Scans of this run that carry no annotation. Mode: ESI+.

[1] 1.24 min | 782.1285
143.0703 : 2%, 144.0802 : 100%, 145.0848 : 14%, 146.0887 : 1%, 161.1079 : 20%, 162.1082 : 6%,
622.0314 : 21%, 623.0414 : 3%

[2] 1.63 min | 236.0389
116.0499 : 9%, 120.0811 : 6%, 144.0460 : 18%, 162.0549 : 100%, 163.0589 : 9%, 184.0042 : 9%,
190.0134 : 6%, 192.0320 : 6%, 200.0004 : 8%, 202.0152 : 20%, 206.0082 : 8%, 220.0299 : 12%,
224.0245 : 8%

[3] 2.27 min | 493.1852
72.0815 : 4%, 142.9387 : 75%, 158.0963 : 4%, 173.1287 : 4%, 221.1263 : 5%, 493.1848 : 100%

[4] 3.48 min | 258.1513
110.0676 : 6%, 120.0673 : 6%, 126.0667 : 12%, 126.0895 : 9%, 127.0764 : 4%, 128.0829 : 5%,
134.0830 : 62%, 135.0879 : 6%, 141.0917 : 9%, 148.0857 : 5%, 155.0894 : 16%, 162.1054 : 6%,
163.1097 : 5%, 164.0946 : 100%, 172.0815 : 5%, 189.0544 : 15%, 198.0957 : 4%, 205.0486 : 17%,
215.1302 : 8%, 217.0508 : 9%, 217.0815 : 5%, 227.0701 : 12%, 228.0733 : 5%, 229.0511 : 41%,
230.0525 : 6%, 243.0636 : 10%, 244.0707 : 6%

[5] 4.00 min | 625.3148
289.9431 : 1%, 331.9536 : 2%, 351.9569 : 1%, 393.9688 : 3%, 413.9784 : 2%, 415.9713 : 2%,
455.9872 : 3%, 475.9912 : 3%, 477.9879 : 4%, 540.0051 : 13%, 541.0101 : 3%, 558.0175 : 4%,
622.0277 : 100%, 623.0305 : 27%

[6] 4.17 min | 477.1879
86.0958 : 4%, 133.0985 : 4%, 135.1157 : 4%, 142.9380 : 89%, 144.9357 : 10%, 145.1016 : 3%,
163.1119 : 4%, 171.1162 : 3%, 180.1052 : 3%, 213.1650 : 3%, 301.1524 : 6%, 475.1726 : 59%,
475.2657 : 3%, 477.1882 : 100%

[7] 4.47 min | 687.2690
110.0646 : 5%, 180.1004 : 67%, 181.1040 : 12%, 299.1396 : 100%, 300.1443 : 15%, 303.1693 : 60%,
304.1747 : 8%, 379.0898 : 4%, 397.1064 : 76%, 398.1068 : 19%, 399.1086 : 7%, 464.2195 : 18%,
465.2205 : 8%, 590.3082 : 5%

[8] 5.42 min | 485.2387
95.0844 : 5%, 142.9368 : 8%, 162.1123 : 100%, 163.1140 : 5%, 163.1462 : 5%, 197.0809 : 5%,
275.2013 : 6%, 426.1893 : 13%

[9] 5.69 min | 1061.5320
85.0278 : 2%, 127.0392 : 1%, 129.0537 : 1%, 145.0488 : 2%, 147.0684 : 2%, 189.1617 : 1%,
301.0871 : 3%, 365.3284 : 1%, 415.1190 : 1%, 423.3646 : 2%, 459.1087 : 2%, 477.1227 : 30%,
478.1219 : 6%, 479.1223 : 2%, 495.1387 : 1%, 933.4581 : 2%, 1059.5095 : 1%, 1061.5328 : 100%

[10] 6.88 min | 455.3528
155.0086 : 12%, 173.0228 : 7%, 280.3002 : 100%, 281.3021 : 40%, 298.3107 : 22%, 378.2798 : 5%,
388.2395 : 5%

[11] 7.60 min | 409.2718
94.9898 : 8%, 97.1014 : 14%, 104.0553 : 5%, 112.9993 : 100%, 137.0582 : 5%, 169.0264 : 95%,
170.0291 : 17%

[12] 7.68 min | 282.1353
182.0861 : 6%, 194.0876 : 8%, 200.0785 : 5%, 201.0957 : 12%, 202.0948 : 6%, 206.0829 : 12%,
207.0897 : 30%, 208.0980 : 19%, 210.1095 : 5%, 213.0872 : 5%, 214.0994 : 25%, 215.1055 : 33%,
219.0930 : 5%, 222.1150 : 100%, 223.1205 : 30%, 224.1304 : 6%, 226.0992 : 9%, 229.1240 : 18%,
231.1216 : 20%, 232.1217 : 6%, 241.1226 : 17%, 243.1178 : 18%, 252.1239 : 65%

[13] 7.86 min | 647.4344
343.1949 : 100%, 344.1977 : 23%, 349.2074 : 13%, 361.2037 : 12%, 362.2113 : 3%, 647.4382 : 4%

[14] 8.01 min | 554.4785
73.0281 : 2%, 104.1048 : 5%, 124.9356 : 3%, 166.0589 : 2%, 184.0724 : 23%, 185.9889 : 4%,
199.1319 : 78%, 200.1338 : 9%, 201.1401 : 2%, 258.1058 : 2%, 311.2953 : 100%, 312.2986 : 17%,
313.3062 : 2%, 551.6301 : 5%, 552.3984 : 6%, 554.4781 : 29%

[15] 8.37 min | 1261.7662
126.0540 : 3%, 138.0547 : 3%, 144.0652 : 3%, 168.0656 : 3%, 186.0754 : 28%, 187.0773 : 2%,
204.0858 : 50%, 205.0903 : 5%, 366.1390 : 100%, 367.1422 : 17%, 368.1427 : 3%, 554.5172 : 3%,
572.5246 : 7%, 573.5294 : 2%

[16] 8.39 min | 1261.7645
126.0547 : 4%, 138.0549 : 4%, 144.0642 : 3%, 168.0637 : 3%, 186.0755 : 27%, 187.0785 : 3%,
204.0861 : 50%, 205.0894 : 6%, 366.1396 : 100%, 367.1422 : 17%, 368.1439 : 3%, 554.5111 : 1%,
572.5228 : 5%, 573.5254 : 2%

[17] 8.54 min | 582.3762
88.0413 : 8%, 95.0840 : 4%, 98.9828 : 6%, 155.0085 : 21%, 173.0188 : 12%, 184.8931 : 4%,
305.3185 : 4%, 346.7844 : 4%, 397.3674 : 100%, 398.3703 : 36%, 399.3763 : 6%, 410.3621 : 16%,
477.3325 : 6%, 558.0206 : 6%, 579.6638 : 6%, 580.4128 : 4%, 580.5999 : 6%, 582.3693 : 5%

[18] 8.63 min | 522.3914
98.9849 : 7%, 109.0989 : 5%, 142.0259 : 5%, 155.0085 : 9%, 350.3789 : 100%, 351.3825 : 19%,
368.3890 : 22%, 369.3995 : 5%, 448.3515 : 5%, 504.3814 : 5%, 522.3928 : 18%

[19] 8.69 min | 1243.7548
126.0543 : 3%, 138.0544 : 3%, 144.0656 : 4%, 168.0645 : 3%, 186.0755 : 27%, 187.0782 : 2%,
204.0858 : 51%, 205.0894 : 5%, 264.2685 : 2%, 366.1389 : 100%, 367.1433 : 16%, 368.1439 : 3%,
518.4937 : 3%, 519.4971 : 1%, 528.1887 : 1%, 536.5049 : 6%, 537.5082 : 2%, 860.6099 : 2%,
1225.7433 : 1%, 1226.7441 : 1%

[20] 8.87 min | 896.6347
264.2670 : 10%, 265.2548 : 8%, 272.2579 : 9%, 282.2786 : 37%, 283.2803 : 5%, 300.2881 : 10%,
301.2898 : 5%, 314.2672 : 3%, 318.3031 : 6%, 518.4906 : 3%, 519.4911 : 3%, 536.5034 : 14%,
537.5107 : 6%, 538.5139 : 2%, 554.5146 : 100%, 555.5162 : 41%, 556.5255 : 6%, 572.5222 : 78%,
573.5256 : 28%, 574.5261 : 4%

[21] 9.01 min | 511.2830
121.0994 : 2%, 142.0267 : 2%, 142.9375 : 100%, 143.9373 : 2%, 144.9378 : 6%, 228.2304 : 3%,
242.8492 : 2%, 256.2624 : 17%, 257.2671 : 6%, 283.2632 : 13%, 284.2628 : 3%, 311.2976 : 2%,
508.5407 : 2%, 511.2816 : 3%

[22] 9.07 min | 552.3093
142.9379 : 100%, 144.9339 : 4%, 160.9474 : 2%, 511.2844 : 3%, 550.6277 : 29%

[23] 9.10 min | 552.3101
142.9380 : 100%, 144.9341 : 7%, 160.9495 : 2%, 511.2832 : 3%, 550.6280 : 38%

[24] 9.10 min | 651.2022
117.9581 : 11%, 119.9571 : 5%, 142.9375 : 49%, 147.1185 : 5%, 158.9827 : 5%, 162.9046 : 18%,
164.9193 : 100%, 166.9161 : 8%, 184.8848 : 5%, 197.9169 : 8%, 215.9273 : 5%, 232.9086 : 10%,
234.9035 : 6%, 238.9417 : 13%, 262.8513 : 10%, 264.8461 : 80%, 265.8452 : 14%, 266.8431 : 9%,
297.2822 : 5%, 369.3516 : 11%, 370.3534 : 9%, 399.2378 : 5%, 512.2917 : 8%, 648.4722 : 4%

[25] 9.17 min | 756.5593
756.5604 : 100%

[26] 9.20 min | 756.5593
756.4183 : 1%, 756.5601 : 100%

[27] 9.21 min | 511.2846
142.9379 : 100%, 184.8877 : 9%, 256.2632 : 17%, 283.2621 : 19%, 508.5476 : 4%

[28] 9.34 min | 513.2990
128.9550 : 7%, 142.9382 : 100%, 160.9512 : 5%, 184.8875 : 12%, 242.8491 : 5%, 256.2649 : 17%,
270.2777 : 8%, 282.2764 : 10%, 283.2610 : 18%, 300.2886 : 10%, 496.4652 : 5%

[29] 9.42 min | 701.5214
120.9651 : 12%, 164.0085 : 10%, 184.0716 : 6%, 184.8894 : 9%, 186.8861 : 3%, 200.9545 : 3%,
226.9513 : 8%, 282.8351 : 3%, 284.8174 : 5%, 334.2714 : 39%, 335.2765 : 6%, 348.2876 : 5%,
395.3510 : 7%, 538.5197 : 4%, 560.5010 : 100%, 561.5046 : 35%, 562.5125 : 10%, 578.5153 : 31%,
579.5132 : 18%, 580.5202 : 5%, 658.4781 : 73%, 659.4802 : 46%, 660.4829 : 10%, 701.5226 : 78%

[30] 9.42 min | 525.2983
109.1014 : 3%, 142.9383 : 29%, 184.8884 : 8%, 242.2488 : 5%, 250.2502 : 4%, 252.8767 : 5%,
264.2680 : 5%, 270.2765 : 4%, 270.3139 : 4%, 300.2889 : 3%, 320.8607 : 5%, 395.3461 : 3%,
492.4796 : 4%, 510.4776 : 4%, 522.5967 : 100%, 523.6025 : 50%

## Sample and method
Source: Mus musculus
Instrument: maXis
Sample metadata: extract: 50% methanol; health: unhealthy (Salmonella infected); sex: female; treatment: Salmonella infection; method: C18 reverse phase, positive ESI, Bruker maXis Impact; material: feces; time: day 15
Study: SEED - Mouse Fecal Samples
